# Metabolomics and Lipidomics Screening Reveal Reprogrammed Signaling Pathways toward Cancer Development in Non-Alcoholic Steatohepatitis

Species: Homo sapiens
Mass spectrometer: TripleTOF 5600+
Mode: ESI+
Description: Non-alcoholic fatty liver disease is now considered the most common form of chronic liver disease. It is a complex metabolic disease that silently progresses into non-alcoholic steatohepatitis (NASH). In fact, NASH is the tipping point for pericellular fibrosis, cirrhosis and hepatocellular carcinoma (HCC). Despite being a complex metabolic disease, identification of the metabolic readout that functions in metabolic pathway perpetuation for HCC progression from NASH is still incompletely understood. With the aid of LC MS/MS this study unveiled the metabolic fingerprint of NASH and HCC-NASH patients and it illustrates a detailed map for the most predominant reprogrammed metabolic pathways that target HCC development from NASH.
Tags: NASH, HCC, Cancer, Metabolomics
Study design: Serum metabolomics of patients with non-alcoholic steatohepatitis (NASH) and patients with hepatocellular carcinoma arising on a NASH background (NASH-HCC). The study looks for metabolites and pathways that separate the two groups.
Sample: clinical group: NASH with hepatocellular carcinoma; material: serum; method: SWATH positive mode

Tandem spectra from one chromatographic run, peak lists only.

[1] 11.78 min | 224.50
91.0528 240
93.0696 202
129.0654 246
140.9998 216
145.1007 302
149.0226 999
159.0644 308
165.0573 287
205.1604 953
215.1326 281
217.1089 340
219.1738 294
220.1832 363
222.1177 281

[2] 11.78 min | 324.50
85.0287 305
215.1210 824
226.0726 164
227.1179 279
241.0966 562
255.1126 623
269.1301 234
283.1088 793
287.1410 193
297.1272 188
302.2339 868
303.2364 222
315.1371 999
316.1404 195

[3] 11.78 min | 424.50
133.0880 99
149.0243 100
185.1197 126
221.0876 100
229.1419 166
321.2598 123
339.2693 143
401.1772 167
412.2796 139
414.2997 999
415.1827 123
415.3042 204
416.2519 88
417.1982 97

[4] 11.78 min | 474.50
147.0643 350
229.1461 371
341.0168 999
342.0209 420
369.1227 349
429.0861 538
430.0892 282
445.1183 981
446.1221 559
446.2943 383
461.2048 493
463.2339 347
464.2947 807
470.2708 495

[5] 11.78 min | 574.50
204.0852 168
337.2507 143
355.2625 999
356.2673 309
373.2723 745
391.2837 229
531.2933 215
532.2957 124
549.3181 186
553.2416 222
563.2784 158
567.3140 189
569.2974 131
570.2570 115

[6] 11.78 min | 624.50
355.0692 435
355.2627 999
373.2699 676
414.2993 348
431.2728 381
447.2449 315
585.3281 346
607.3102 961
608.3063 380
610.1774 863
611.1833 583
612.1852 346
613.3372 409
618.3671 358

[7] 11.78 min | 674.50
429.0857 329
629.2267 314
651.3128 741
652.3275 302
657.3193 237
661.2375 999
662.2484 233
663.2653 319
664.3088 215
665.2621 220
665.3083 216
667.3195 270
669.2966 239
669.3569 239

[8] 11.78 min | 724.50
311.0152 187
515.1100 366
517.1242 156
701.3625 161
704.2606 141
704.3762 150
705.2360 359
709.3541 221
711.3437 298
712.3314 135
715.3044 199
716.2676 139
721.2136 999
722.2161 344

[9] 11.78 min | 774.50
751.3029 593
751.4255 404
752.4138 386
755.3753 999
755.8612 328
756.3983 344
757.4495 327
758.2241 302
759.2236 293
760.2859 380
761.2240 448
765.3384 371
769.3915 304
771.3133 374

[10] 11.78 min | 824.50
343.2097 673
801.4017 383
804.4763 274
807.3688 318
812.4621 443
814.3812 267
818.4545 244
819.3453 336
820.3146 337
820.5736 270
821.3649 294
822.5014 999

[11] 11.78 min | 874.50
274.0904 999
292.0999 546
850.4706 535
853.3414 504
853.4369 536
855.2045 443
855.3475 785
855.4596 660
855.5934 526
855.7095 463
859.4199 580
862.4886 455
866.5212 779
867.5270 769

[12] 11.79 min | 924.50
274.0891 514
901.3929 406
905.4968 406
906.5026 383
910.5524 999
911.5510 589
912.4633 432
916.4638 448
916.9453 384
920.0507 383
921.4603 527
921.7634 348
922.0040 386
922.9905 349

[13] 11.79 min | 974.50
274.0946 999
292.1024 522
959.6585 339
959.9507 390
960.0948 367
960.3848 376
965.5167 548
965.6650 533
965.8130 721
965.9521 561
971.3894 582
971.5283 629
971.6730 483
971.8134 554

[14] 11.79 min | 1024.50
274.0921 921
343.2070 581
1002.3918 564
1002.9929 658
1005.5264 541
1006.2632 622
1006.8294 562
1009.5419 779
1010.0082 679
1013.4257 665
1015.5156 820
1016.5200 665
1019.5186 999
1019.9371 527

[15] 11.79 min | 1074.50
204.0854 223
274.0917 999
292.1028 412
1056.7686 338
1056.8459 250
1057.0552 503
1057.2992 319
1057.5614 404
1057.7963 318
1059.5369 228
1061.3987 228
1061.5209 255
1065.5072 243
1066.5321 244

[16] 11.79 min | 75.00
53.0009 254
53.0370 107
59.0492 999
60.0491 96
60.0801 88
61.0332 164
65.0367 52
69.0433 182
70.0638 189
72.0782 96

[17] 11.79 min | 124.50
58.0641 591
59.0477 470
59.0713 136
65.0375 287
72.0792 216
73.0626 290
77.0376 159
79.0537 157
93.0570 150
108.0788 188
118.0842 999
121.0248 279
121.0901 137
122.0960 160

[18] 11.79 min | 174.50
73.0639 238
91.0554 222
96.9525 267
114.9610 946
133.0658 224
135.0449 290
135.1077 233
142.9922 999
149.0244 641
161.0940 262
162.1121 234
166.0872 236
171.0213 333
172.1048 298

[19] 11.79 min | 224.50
91.0547 249
93.0708 178
129.0663 214
145.0980 214
149.0227 901
159.0653 280
205.1592 999
206.1624 206
207.1741 185
209.1082 185
209.1563 223
217.1065 244
219.1762 292
220.1816 390

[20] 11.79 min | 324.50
85.0268 383
187.1201 228
215.1176 999
227.1173 362
240.0867 201
241.0964 609
242.0992 245
255.1111 564
269.1285 199
283.1075 620
287.1320 261
297.1203 192
302.2301 433
315.1331 844

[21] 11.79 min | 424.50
229.1477 157
321.2512 178
337.2497 149
339.2667 231
355.2601 142
403.1801 149
405.2430 132
409.1907 115
411.1843 106
412.2834 155
413.2188 116
414.3000 999
415.1996 105
415.2962 362

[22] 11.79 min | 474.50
147.0655 425
221.0851 356
229.1439 570
341.0167 809
342.0229 370
429.0899 909
430.2931 729
445.1222 856
446.1211 663
446.2942 411
447.1204 444
461.2189 446
464.2992 999
471.2652 483

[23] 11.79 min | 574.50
204.0850 280
337.2530 167
355.2633 999
356.2675 226
373.2730 662
374.2778 212
391.2812 180
531.2927 197
549.3103 151
551.2477 178
555.2530 148
563.2969 153
567.3096 153
572.2858 160

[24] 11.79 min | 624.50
355.0691 243
355.2631 999
356.2668 297
373.2713 642
391.2846 210
414.3001 283
431.2775 262
549.2991 292
585.3302 445
607.3096 539
608.3192 211
610.1802 722
611.1849 510
612.1835 362

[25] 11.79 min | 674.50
315.1137 424
429.0930 440
461.1562 355
529.2070 419
651.3162 999
652.3296 379
657.3484 398
661.2454 963
662.2588 580
665.3214 382
666.3269 713
667.3353 488
668.3235 738
669.3024 390

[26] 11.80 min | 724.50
515.1063 402
517.1214 226
683.2120 180
701.3816 199
705.3669 232
707.3293 276
709.2582 194
711.3701 336
712.3645 228
713.3570 173
715.4026 200
720.4388 181
721.2099 999
722.2236 415

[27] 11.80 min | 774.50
751.1982 607
751.2996 744
751.4061 480
751.6273 423
755.3755 999
755.7488 596
755.9781 504
756.3226 458
757.3465 491
758.2319 540
760.4124 575
769.3938 417
769.6846 533
770.3749 472

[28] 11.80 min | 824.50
274.0886 659
343.2091 999
801.4159 721
802.4642 641
803.3577 883
805.4562 584
810.3633 910
813.3724 827
815.0861 688
820.1927 807
820.3361 954
820.4386 971
821.3474 587
822.5052 896

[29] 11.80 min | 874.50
274.0923 998
292.1031 999
850.5950 609
855.0963 634
855.2198 670
855.3469 586
855.4797 622
855.6012 610
859.4297 541
860.4685 637
860.7186 826
862.5039 649
866.5360 906
867.3895 519

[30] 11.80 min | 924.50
274.0943 433
871.5143 325
905.3771 292
906.5070 392
908.3127 293
910.3521 293
910.5573 999
911.5771 295
913.2666 332
914.3604 440
915.3640 345
920.5107 420
921.4630 370
922.0336 457

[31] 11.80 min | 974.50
274.0922 999
292.1046 615
959.8122 724
959.9521 482
960.0981 695
965.5305 962
965.6721 652
965.8116 728
966.1019 474
971.2450 476
971.3919 783
971.5321 726
971.6785 643
971.8170 595

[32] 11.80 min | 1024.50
274.0913 774
1003.0739 859
1004.4823 888
1004.9553 633
1005.4175 999
1006.5258 637
1007.4868 640
1013.4099 980
1015.4981 707
1017.4570 664
1019.2535 638
1019.8427 640
1020.1365 598
1021.4839 599

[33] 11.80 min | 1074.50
204.0848 270
274.0916 999
292.1020 556
1056.5245 276
1056.7576 244
1057.0557 327
1057.3058 287
1057.5459 304
1057.8129 214
1058.5507 208
1059.5382 217
1061.4034 251
1066.7817 212
1067.5507 232

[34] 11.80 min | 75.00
51.0207 122
52.9996 203
53.0372 73
59.0481 999
59.8975 45
60.0804 122
61.0272 84
69.0430 261
70.0634 168
71.0685 54

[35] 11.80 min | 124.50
55.0535 132
58.0642 542
59.0486 438
59.0710 225
65.0378 148
72.0801 166
73.0630 260
77.0373 151
93.0586 198
114.0890 173
117.0713 187
118.0849 999
120.0817 128
121.0257 190

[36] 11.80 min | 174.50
93.0700 287
96.9500 233
105.0731 259
114.9621 999
117.0635 250
131.0876 216
133.0630 303
135.0455 257
135.1127 221
142.9942 951
149.0247 628
162.1133 255
163.0394 262
171.1483 221

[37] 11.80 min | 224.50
91.0550 254
128.0639 235
129.0681 349
133.1026 258
149.0252 974
159.0663 308
165.0598 248
177.0576 264
205.1602 999
206.1627 248
207.1639 270
217.1073 245
219.1774 254
220.1843 433

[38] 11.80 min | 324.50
187.1229 150
215.1167 683
227.1167 228
241.0959 373
243.1624 193
255.1115 315
283.1082 603
287.1398 179
297.1215 274
302.2315 765
303.2357 174
315.1336 999
316.1380 272
317.1162 212

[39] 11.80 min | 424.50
139.1134 101
185.1189 240
339.2690 132
355.2559 121
401.1754 116
403.1694 167
405.1654 105
409.1895 99
412.2839 141
413.2801 105
414.2983 999
415.2509 109
415.3056 240
417.1743 108

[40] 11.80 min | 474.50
147.0656 321
229.1414 334
341.0190 999
412.2840 317
429.0876 448
430.2930 960
445.1201 835
446.1180 358
446.2878 276
448.3065 389
461.2110 299
464.2995 499
466.3146 651
470.2671 274

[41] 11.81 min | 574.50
355.2631 999
356.2662 307
373.2736 865
374.2740 218
531.2966 144
549.3069 161
551.2299 205
555.2505 138
556.2728 144
557.2423 168
561.2649 138
567.3211 193
569.2445 187
571.2698 146

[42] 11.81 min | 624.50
355.0718 675
355.2621 737
356.0710 334
373.2760 635
414.3018 301
431.2823 520
549.3063 264
585.3381 293
607.3173 830
608.3162 328
610.1880 999
611.1870 718
612.1790 460
618.3588 297

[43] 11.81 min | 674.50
429.0883 436
529.2171 304
629.2239 573
651.3179 920
652.3151 566
657.3422 500
659.2601 391
661.2354 999
662.2632 762
663.2809 703
664.2969 604
665.2740 418
666.2505 326
667.3375 512

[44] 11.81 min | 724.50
515.1084 373
517.1176 254
667.2542 186
704.2187 190
704.3822 196
706.2600 231
711.3698 434
712.3525 298
713.3564 177
717.3258 162
717.4100 187
719.2457 193
721.2172 999
722.2279 484

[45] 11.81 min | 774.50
751.2977 862
751.4020 875
753.3610 601
755.3824 999
755.8609 522
755.9695 591
756.3889 644
757.3929 563
758.2029 551
760.2224 687
760.4163 523
762.4428 508
763.3108 509
770.4058 540

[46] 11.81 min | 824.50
274.0936 687
343.2082 783
800.4086 607
801.4100 750
803.3468 735
809.4218 596
811.4023 736
813.4174 550
814.4156 533
815.3011 534
816.7392 534
820.5780 648
822.5034 999
824.4914 869

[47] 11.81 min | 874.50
274.0947 999
292.1059 418
850.4805 525
850.5953 516
850.7213 573
855.0955 470
855.2256 452
855.3489 658
855.4657 932
855.5975 480
855.7266 377
857.4340 535
860.4716 377
866.5399 473

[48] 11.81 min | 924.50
274.0952 647
901.4555 419
901.9962 418
905.3534 541
905.4838 437
906.5109 782
908.5429 616
908.8082 467
909.2590 480
910.5558 999
911.3922 421
911.8035 480
918.5016 440
920.4451 559

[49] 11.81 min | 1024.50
204.0843 498
274.0927 537
343.2074 470
999.8786 564
1006.3870 442
1008.5741 458
1009.4819 552
1011.2374 503
1015.5029 999
1015.5652 476
1016.4866 823
1017.5220 618
1018.0729 443
1020.6241 475

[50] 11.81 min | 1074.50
204.0878 291
274.0912 999
292.1009 568
1056.5193 254
1056.7406 229
1056.8337 265
1056.9562 375
1057.0575 374
1057.2996 247
1057.5432 427
1061.2867 261
1061.4031 247
1061.5083 276
1066.0583 223

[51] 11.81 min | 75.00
52.9995 78
53.0383 169
56.9633 44
58.0650 67
58.8805 91
59.0479 999
60.0794 105
61.0337 227
65.0374 62
69.0432 331
70.0651 81
72.0433 74
72.0814 49
73.0632 115

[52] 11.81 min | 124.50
58.0641 422
59.0472 249
59.0721 200
65.0379 130
67.0516 95
72.0810 208
73.0639 280
77.0391 124
91.0543 110
114.0923 96
115.0545 146
118.0861 999
120.0789 98
121.0297 106

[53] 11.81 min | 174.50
73.0654 591
84.9593 373
93.0702 303
96.9510 505
107.0879 334
114.9618 876
135.0463 692
142.9949 999
149.0257 774
150.0261 293
162.1140 382
163.0432 559
171.0264 349
171.1460 403

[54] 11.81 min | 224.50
55.0537 239
73.0641 265
91.0531 431
93.0689 366
121.0283 238
129.0668 302
145.1014 340
149.0222 999
165.0546 250
177.0554 257
205.1244 248
205.1596 899
219.1729 328
220.1818 247

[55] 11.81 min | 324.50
215.1187 788
241.0966 228
243.1561 172
255.1139 194
283.1093 527
287.1359 187
297.1257 237
301.1374 303
302.2314 923
303.1394 174
303.2338 226
315.1346 999
316.1386 303
321.1291 177

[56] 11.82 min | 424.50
199.1467 126
229.1436 117
321.2588 152
337.2561 131
339.2762 211
355.2599 126
379.2434 121
401.1720 140
407.1736 135
409.1928 120
412.2834 121
414.3035 999
415.3041 373
417.1992 134

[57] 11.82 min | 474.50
229.1428 537
341.0188 880
342.0172 390
412.2834 359
429.0868 622
430.0949 384
430.2932 977
445.1200 999
446.1185 354
448.3109 489
462.1570 394
464.2957 385
466.3192 790
470.2566 359

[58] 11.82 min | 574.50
355.2596 999
356.2656 238
373.2715 838
391.2891 207
531.2916 224
549.3024 241
550.3062 192
551.2480 215
555.2571 216
557.2676 189
561.2673 271
563.2871 245
567.3105 254
571.2614 232

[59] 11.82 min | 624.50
355.0701 622
355.2668 629
373.2771 572
431.2780 550
447.2538 350
585.3358 326
607.3093 999
608.3224 373
609.3464 369
610.1907 989
611.1815 623
612.1900 662
613.1897 337
618.3663 325

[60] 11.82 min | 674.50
529.2103 286
629.2282 256
647.2450 264
651.3143 683
652.3154 309
653.3269 999
654.3340 343
661.2369 896
662.2662 364
663.2591 403
665.2446 465
665.3347 307
666.2783 253
667.3382 376
